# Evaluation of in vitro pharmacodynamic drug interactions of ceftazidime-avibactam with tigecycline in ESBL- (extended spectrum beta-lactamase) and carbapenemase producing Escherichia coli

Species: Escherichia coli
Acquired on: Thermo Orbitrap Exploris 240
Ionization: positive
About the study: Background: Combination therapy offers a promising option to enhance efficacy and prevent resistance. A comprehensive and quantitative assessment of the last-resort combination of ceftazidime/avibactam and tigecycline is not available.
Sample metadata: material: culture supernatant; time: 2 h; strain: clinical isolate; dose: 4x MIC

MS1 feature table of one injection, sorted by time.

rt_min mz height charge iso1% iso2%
3.02 132.1018 7.4e6 - - -
3.02 445.3018 2.6e6 - - -
3.02 409.2526 1.6e6 - - -
3.02 85.0759 1.4e6 - - -
3.02 245.1284 1.2e6 - - -
3.02 521.1730 1.1e6 1 35 -
3.02 624.3967 9.4e5 1 29 -
3.02 735.3914 9.1e5 1 46 -
3.02 266.1515 6.4e5 - - -
3.02 206.1175 6.2e5 - - -
3.03 261.0902 4.7e6 1 10 6
3.03 229.1469 1.3e6 - - -
3.03 580.3702 1.1e6 - - -
3.03 658.3795 1.0e6 1 33 -
3.03 607.3804 8.2e5 1 38 -
3.05 525.2703 2.6e6 - - -
3.05 622.3803 1.9e6 1 48 -
3.05 231.1625 1.6e6 - - -
3.05 362.2110 9.0e5 - - -
3.05 189.1021 8.7e5 - - -
3.05 219.1492 6.5e5 - - -
3.06 319.2054 6.7e5 - - -
3.06 489.2371 6.6e5 - - -
3.08 285.1343 3.8e6 1 18 -
3.10 526.2738 8.8e5 - - -
3.11 285.1232 6.3e5 - - -
3.13 287.1711 4.3e6 1 14 -
3.13 396.1950 1.9e6 1 24 -
3.13 556.3336 1.0e6 1 41 -
3.14 231.1622 1.7e6 1 11 -
3.14 229.1472 1.4e6 - - -
3.14 104.0527 1.2e6 - - -
3.16 342.2134 1.8e6 1 23 -
3.16 429.2817 1.4e6 1 23 -
3.16 227.1252 8.3e5 - - -
3.17 415.2549 2.0e6 - - -
3.17 388.2076 6.0e5 - - -
3.22 229.1643 8.3e5 - - -
3.22 273.1443 6.2e5 - - -
3.23 229.1484 1.2e6 - - -
3.25 357.1655 1.5e6 1 16 -
3.27 227.1753 9.6e5 - - -
3.27 619.3442 8.9e5 1 40 -
3.28 166.0861 5.2e6 - - -
3.28 70.0650 4.2e6 - - -
3.28 487.3123 1.2e6 - - -
3.28 641.4226 8.1e5 1 46 -
3.28 654.3487 6.8e5 - - -
3.28 175.0865 6.2e5 - - -
3.30 586.2866 1.2e6 1 30 -
3.30 313.1545 9.5e5 1 30 -
3.30 173.1283 7.2e5 - - -
3.30 165.1021 6.1e5 - - -
3.31 556.3699 3.1e6 1 30 -
3.31 249.0902 1.3e6 1 13 -
3.33 305.1492 2.2e6 1 21 -
3.33 293.6472 1.5e6 - - -
3.33 106.0497 8.6e5 - - -
3.36 231.1622 3.2e6 - - -
3.36 120.0807 1.7e6 - - -
3.36 185.1283 1.4e6 1 13 -
3.37 266.0439 9.3e5 - - -
3.37 655.4385 6.2e5 - - -
3.39 186.0872 4.3e6 1 7 -
3.39 213.1597 3.4e6 1 14 -
3.39 413.2757 3.0e6 - - -
3.39 643.4382 2.7e6 1 39 8
3.39 578.3547 1.9e6 - - -
3.39 558.3857 6.3e5 - - -
3.40 346.2335 1.9e6 1 24 -
3.42 726.3693 1.5e6 1 33 -
3.42 445.3018 1.2e6 1 23 -
3.42 584.3219 8.2e5 - - -
3.44 104.1045 1.2e6 - - -
3.44 417.2164 1.2e6 1 31 -
3.44 414.2793 7.5e5 - - -
3.44 104.0923 6.0e5 - - -
3.45 297.1265 6.8e6 1 16 6
3.45 148.1139 6.0e5 - - -
3.47 403.1498 5.6e6 1 24 -
3.47 459.2599 3.4e6 - - -
3.47 359.1599 2.0e6 1 19 -
3.48 634.3154 7.1e5 - - -
3.48 231.1443 6.6e5 - - -
3.48 579.3579 6.0e5 - - -
3.50 70.0650 3.3e6 - - -
3.51 104.1090 1.8e6 - - -
3.51 619.4745 6.1e5 - - -
3.53 631.4380 7.3e6 1 31 -
3.53 550.3343 4.1e6 - - -
3.53 633.3123 1.9e6 - - -
3.54 437.3694 3.0e6 1 26 -
3.54 302.2073 2.8e6 - - -
3.54 259.1651 1.1e6 - - -
3.54 281.0986 1.1e6 - - -
3.54 317.2198 1.0e6 - - -
3.54 534.4221 8.0e5 - - -
3.54 105.1039 7.2e5 - - -
3.54 552.3500 6.8e5 - - -
3.56 245.1282 1.2e6 - - -
3.56 229.0973 1.2e6 - - -
3.57 231.1623 7.4e6 - - -
3.57 364.1865 1.1e6 - - -
3.57 138.0912 7.6e5 - - -
3.57 156.0766 6.5e5 - - -
3.57 298.2123 6.3e5 - - -
3.59 121.0646 1.4e6 - - -
3.59 551.3378 1.2e6 - - -
3.59 570.3025 9.8e5 - - -
3.59 73.0839 8.2e5 - - -
3.59 542.3906 7.3e5 - - -
3.61 171.1491 4.0e6 - - -
3.61 651.4067 2.8e6 1 32 -
3.61 532.3700 1.7e6 1 24 -
3.61 231.1239 1.5e6 1 20 -
3.61 482.2969 1.5e6 1 38 -
3.61 557.4016 1.4e6 - - -
3.61 354.1788 1.3e6 - - -
3.61 460.2634 9.1e5 - - -
3.61 653.4198 8.7e5 - - -
3.61 316.2106 6.7e5 - - -
3.62 399.2600 4.7e6 1 25 -
3.62 566.3543 4.5e6 1 29 -
3.62 338.2046 2.1e6 - - -
3.62 564.3387 1.8e6 1 36 -
3.62 629.4221 1.1e6 - - -
3.62 279.1335 1.1e6 - - -
3.62 497.2425 1.0e6 1 42 -
3.62 234.1776 7.5e5 - - -
3.62 617.4226 6.3e5 - - -
3.64 231.1799 3.5e6 - - -
3.64 247.1438 2.4e6 - - -
3.64 231.1842 1.2e6 - - -
3.64 228.4169 1.1e6 - - -
3.65 231.1777 7.6e6 - - -
3.65 72.0794 4.5e6 - - -
3.65 585.4077 1.4e6 - - -
3.67 185.1647 4.4e6 - - -
3.67 219.1491 1.3e6 - - -
3.67 87.0996 9.8e5 - - -
3.68 236.1158 1.2e6 - - -
3.68 358.1735 6.9e5 - - -
3.70 232.1673 7.2e6 1 11 -
3.70 271.1894 3.9e6 - - -
3.70 586.4112 6.7e5 - - -
3.70 668.4445 6.6e5 - - -
3.70 67.5485 6.5e5 - - -
3.72 461.3332 1.3e6 - - -
3.72 605.3764 7.7e5 - - -
3.72 522.3368 6.6e5 - - -
3.72 186.1681 6.6e5 - - -
3.73 492.2895 2.2e6 - - -
3.73 556.3335 7.4e5 - - -
3.73 665.3382 6.2e5 1 55 -
3.75 112.0868 3.3e6 - - -
3.75 270.2020 2.2e6 - - -
3.75 87.0996 1.4e6 - - -
3.75 342.2497 1.1e6 - - -
3.75 228.4188 9.0e5 - - -
3.75 560.3284 7.1e5 - - -
3.76 270.1845 1.7e6 - - -
3.76 257.1859 8.7e5 - - -
3.76 231.1886 8.5e5 - - -
3.76 435.1760 8.1e5 - - -
3.76 237.1256 6.1e5 - - -
3.78 491.2861 7.7e6 - - -
3.78 462.2460 8.2e5 - - -
3.79 166.0861 6.3e6 - - -
3.79 231.2187 2.0e6 - - -
3.79 264.1459 6.9e5 - - -
3.81 130.0497 2.4e6 - - -
3.81 200.1280 1.3e6 - - -
3.81 723.3914 1.3e6 - - -
3.81 221.1033 1.1e6 - - -
3.81 639.4192 1.1e6 - - -
3.82 385.2444 4.0e6 1 22 -
3.82 229.1466 1.9e6 - - -
3.82 86.0947 1.3e6 - - -
3.82 548.3650 9.1e5 - - -
3.82 305.3029 6.9e5 - - -
3.82 548.3187 6.8e5 - - -
3.84 461.2426 3.6e6 - - -
3.84 87.0997 1.5e6 - - -
3.84 562.3807 8.9e5 - - -
3.86 493.2289 1.8e6 1 38 -
3.86 196.0967 6.1e5 - - -
3.87 221.0920 5.6e6 1 15 -
3.87 259.1287 8.9e5 - - -
3.89 160.1331 3.7e6 1 9 -
3.89 627.4069 1.5e6 1 45 -
3.90 120.0806 1.9e6 - - -
3.90 639.4052 7.4e5 - - -
3.92 542.3544 2.1e6 - - -
3.92 231.1640 1.9e6 - - -
3.92 271.1764 1.2e6 - - -
3.92 548.2841 8.2e5 - - -
3.93 426.2021 2.1e6 1 29 -
3.95 131.1178 3.4e6 1 11 -
3.95 303.1913 6.4e5 - - -
3.96 330.1657 6.6e5 - - -
3.98 779.5124 8.9e5 - - -
3.98 380.2179 6.7e5 - - -
4.01 543.3579 8.0e5 - - -
4.03 442.2657 1.4e6 1 33 -
4.03 348.1952 1.3e6 1 19 -
4.04 576.3416 1.3e6 1 34 -
4.04 431.2289 6.7e5 - - -
4.06 70.0650 6.2e6 - - -
4.06 70.0638 4.1e6 - - -
4.06 120.0807 2.8e6 - - -
4.06 532.3101 1.0e6 - - -
4.06 132.1049 6.1e5 - - -
4.07 327.2105 3.3e6 - - -
4.07 339.1661 3.2e6 - - -
4.07 738.4750 2.7e6 1 43 18
4.07 229.1443 2.5e6 - - -
4.07 454.2657 9.4e5 - - -
4.09 267.1610 6.2e5 - - -
4.12 355.1498 2.7e6 - - -
4.12 752.5096 7.2e5 - - -
4.12 84.0807 6.7e5 - - -
4.13 242.1776 6.2e5 - - -
4.15 229.1468 7.3e6 - - -
4.15 295.1761 2.8e6 - - -
4.15 229.2005 2.5e6 - - -
4.15 127.1229 6.0e5 - - -
4.16 229.1332 1.2e6 - - -
4.18 751.5064 1.3e6 - - -
4.18 340.1694 6.9e5 - - -
4.19 596.3282 9.2e5 - - -
4.19 392.1928 8.6e5 - - -
4.19 254.1498 7.6e5 - - -
4.21 361.1950 1.8e6 - - -
4.21 583.2967 1.7e6 - - -
4.21 229.2464 1.1e6 - - -
4.21 311.1599 9.8e5 - - -
4.23 229.1699 1.7e6 - - -
4.23 583.3919 1.3e6 - - -
4.24 635.4119 4.7e6 - - -
4.24 229.1403 1.8e6 - - -
4.24 229.1725 1.6e6 - - -
4.26 229.1442 5.1e6 - - -
4.26 229.1663 4.2e6 - - -
4.26 251.1367 1.8e6 - - -
4.26 416.2155 1.3e6 - - -
4.26 554.3541 1.2e6 - - -
4.26 656.3651 9.9e5 - - -
4.26 213.1596 8.7e5 - - -
4.27 74.0712 4.9e6 - - -
4.27 457.3018 4.6e6 1 27 -
4.27 277.1737 2.7e6 - - -
4.27 467.2975 1.2e6 - - -
4.29 183.1491 2.2e6 - - -
4.29 636.4153 1.6e6 - - -
4.29 587.3870 1.2e6 - - -
4.29 267.1103 7.6e5 - - -
4.30 539.3183 6.8e6 1 31 -
4.30 228.4166 1.6e6 - - -
4.30 578.3212 1.2e6 - - -
4.30 432.1894 9.6e5 - - -
4.30 543.3607 9.2e5 - - -
4.30 611.3753 6.7e5 - - -
4.30 725.4433 6.1e5 - - -
4.32 229.1063 4.0e6 1 12 -
4.32 669.3962 1.1e6 - - -
4.32 588.3595 6.0e5 - - -
4.33 229.1338 1.8e6 - - -
4.33 607.3808 1.2e6 - - -
4.33 132.0981 9.0e5 - - -
4.33 516.3287 8.8e5 - - -
4.33 577.2738 6.0e5 - - -
4.35 229.1641 5.9e6 - - -
4.35 742.4699 1.7e6 - - -
4.35 229.1759 1.4e6 - - -
4.35 558.3128 6.3e5 - - -
4.37 214.1186 2.3e6 - - -
4.38 334.1795 1.6e6 - - -
4.38 74.0599 8.8e5 - - -
4.38 547.3526 7.0e5 - - -
4.38 226.1631 6.5e5 - - -
4.40 229.1383 1.4e6 - - -
4.40 346.2335 1.2e6 - - -
4.40 181.0970 1.2e6 - - -
4.40 701.4431 7.7e5 - - -
4.40 743.4726 7.4e5 - - -
4.40 562.3261 7.4e5 - - -
4.40 591.3527 6.2e5 - - -
4.41 212.0740 1.9e6 - - -
4.41 242.1776 1.3e6 - - -
4.41 508.2526 9.8e5 - - -
4.41 299.1599 8.1e5 - - -
4.43 698.4437 2.7e6 1 38 -
4.43 417.2165 2.3e6 - - -
4.43 711.4755 2.0e6 1 37 -
4.43 229.1684 1.9e6 - - -
4.44 559.3808 1.4e6 - - -
4.44 755.5012 9.9e5 1 59 -
4.44 536.3051 8.8e5 - - -
4.44 229.1239 6.0e5 - - -
4.46 225.1599 5.1e6 - - -
4.46 714.4748 9.2e5 - - -
4.46 633.3959 6.5e5 1 52 -
4.47 242.1781 1.3e6 - - -
4.47 166.0811 8.9e5 - - -
4.47 543.3862 6.6e5 - - -
4.49 229.1485 6.6e6 - - -
4.49 173.1284 3.8e6 - - -
4.49 229.2036 1.6e6 - - -
4.49 243.1832 1.5e6 - - -
4.49 527.3070 7.4e5 - - -
4.49 531.3578 6.5e5 - - -
4.49 297.1554 6.3e5 - - -
4.50 201.1233 5.2e6 - - -
4.50 473.2967 4.1e6 1 28 -
4.50 358.2082 1.8e6 - - -
4.50 552.2789 7.9e5 - - -
4.50 60.0442 7.5e5 - - -
4.50 492.2786 6.5e5 - - -
4.52 392.2178 2.9e6 1 25 -
4.52 663.4279 2.6e6 1 34 -
4.52 214.0863 1.9e6 1 17 -
4.52 166.0811 7.4e5 - - -
4.52 247.1110 6.9e5 - - -
4.52 620.3646 6.4e5 - - -
4.54 423.2600 3.2e6 1 30 -
4.54 546.3492 2.3e6 - - -
4.54 530.3543 2.0e6 - - -
4.54 158.0963 1.8e6 - - -
4.54 221.0920 1.6e6 - - -
4.54 173.1395 1.3e6 - - -
4.54 433.2442 9.3e5 - - -
4.54 685.4095 6.8e5 - - -
4.54 297.1705 6.2e5 - - -
4.55 103.0541 1.3e6 - - -
4.55 130.0974 1.0e6 - - -
4.55 133.0988 9.3e5 - - -
4.57 264.1353 1.0e6 - - -
4.57 76.0392 8.6e5 - - -
4.58 626.3752 2.7e6 1 38 -
4.58 132.0985 1.7e6 - - -
4.58 297.1265 8.4e5 - - -
4.58 190.0860 7.6e5 - - -
4.58 136.0739 7.6e5 - - -
4.58 522.2551 7.5e5 - - -
4.58 132.0970 7.5e5 - - -
4.58 354.2135 6.0e5 - - -
4.60 166.0814 2.0e6 - - -
4.60 666.3334 6.2e5 - - -
4.61 302.2072 2.2e6 1 22 -
4.61 296.1623 8.5e5 - - -
4.61 371.1770 7.2e5 - - -
4.61 557.3650 6.0e5 - - -
4.63 287.1712 2.3e6 1 15 -
4.63 589.3223 1.5e6 1 37 -
4.64 523.3121 4.4e6 1 29 -
4.64 136.0756 1.4e6 - - -
4.64 104.0527 7.8e5 - - -
4.64 278.1384 6.7e5 - - -
4.66 311.1024 6.0e6 1 22 -
4.66 557.2963 2.3e6 1 32 -
4.66 207.0875 1.3e6 - - -
4.66 542.3543 1.2e6 - - -
4.66 600.3233 1.2e6 - - -
4.67 103.0541 3.3e6 - - -
4.67 187.1440 2.9e6 - - -
4.67 65.7851 1.5e6 - - -
4.67 120.0833 1.0e6 - - -
4.67 539.2607 7.3e5 - - -
4.67 358.1606 7.1e5 - - -
4.67 561.2909 6.4e5 - - -
4.69 166.0812 5.4e6 - - -
4.69 236.0916 9.8e5 - - -
4.69 60.0443 8.3e5 - - -
4.69 382.2446 7.0e5 - - -
4.70 265.1428 2.8e6 - - -
4.70 263.1958 2.5e6 - - -
4.70 263.1229 1.5e6 - - -
4.70 564.3385 1.3e6 - - -
4.70 120.0774 1.1e6 - - -
4.70 333.1210 9.4e5 - - -
4.70 255.1702 7.4e5 - - -
4.70 452.2501 6.5e5 - - -
4.70 586.2858 6.3e5 - - -
4.72 370.1737 5.2e6 - - -
4.72 288.1486 2.6e6 1 16 -
4.72 263.0795 2.5e6 - - -
4.72 166.0563 1.7e6 - - -
4.72 166.0933 1.4e6 - - -
4.72 523.2394 1.4e6 - - -
4.72 263.0258 7.3e5 - - -
4.72 104.0575 6.9e5 - - -
4.74 491.2861 6.8e6 - - -
4.74 354.1997 3.9e6 - - -
4.74 537.2551 3.2e6 1 31 -
4.74 72.0807 2.5e6 - - -
4.74 166.1162 1.6e6 - - -
4.74 132.1053 1.4e6 - - -
4.74 263.1558 1.4e6 - - -
4.74 471.2922 1.1e6 - - -
4.74 333.1441 1.1e6 - - -
